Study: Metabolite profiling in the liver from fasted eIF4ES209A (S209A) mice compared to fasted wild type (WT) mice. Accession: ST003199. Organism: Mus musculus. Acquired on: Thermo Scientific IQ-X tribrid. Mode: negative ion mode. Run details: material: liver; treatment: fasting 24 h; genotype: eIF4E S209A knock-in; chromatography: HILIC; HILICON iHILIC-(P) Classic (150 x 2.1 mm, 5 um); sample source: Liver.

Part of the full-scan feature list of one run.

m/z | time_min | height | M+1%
114.020 | 7.66 | 4.1e4 | -
960.223 | 7.66 | 3.3e4 | -
160.007 | 7.66 | 2.9e4 | -
317.135 | 7.66 | 2.8e4 | -
97.041 | 7.66 | 2.7e4 | -
472.073 | 7.66 | 2.7e4 | -
313.114 | 7.66 | 2.6e4 | -
675.121 | 7.66 | 2.4e4 | -
86.025 | 7.66 | 2.2e4 | -
81.287 | 7.66 | 2.1e4 | -
349.045 | 7.66 | 1.8e4 | -
182.046 | 7.66 | 1.7e4 | -
713.170 | 7.66 | 1.7e4 | -
557.143 | 7.66 | 1.4e4 | -
163.284 | 7.66 | 1.3e4 | -
245.086 | 7.66 | 1.3e4 | -
152.002 | 7.66 | 1.1e4 | -
144.602 | 7.66 | 1.1e4 | -
135.045 | 7.66 | 1.0e4 | -
76.519 | 7.69 | 8.6e4 | -
135.541 | 7.69 | 7.8e4 | -
458.048 | 7.69 | 7.5e4 | -
129.541 | 7.69 | 7.0e4 | -
257.054 | 7.69 | 6.2e4 | -
328.059 | 7.69 | 5.4e4 | -
153.533 | 7.69 | 5.2e4 | -
143.046 | 7.69 | 4.5e4 | -
214.049 | 7.69 | 3.8e4 | -
177.034 | 7.69 | 3.6e4 | -
179.046 | 7.69 | 3.6e4 | -
254.078 | 7.69 | 3.4e4 | -
153.067 | 7.69 | 3.1e4 | -
520.608 | 7.69 | 3.1e4 | 41
418.070 | 7.69 | 2.6e4 | -
253.050 | 7.69 | 2.2e4 | -
262.086 | 7.69 | 1.1e4 | -
304.668 | 7.69 | 1.1e4 | -
158.082 | 7.69 | 1.1e4 | -
307.495 | 7.69 | 1.0e4 | -
93.019 | 7.69 | 1.0e4 | -
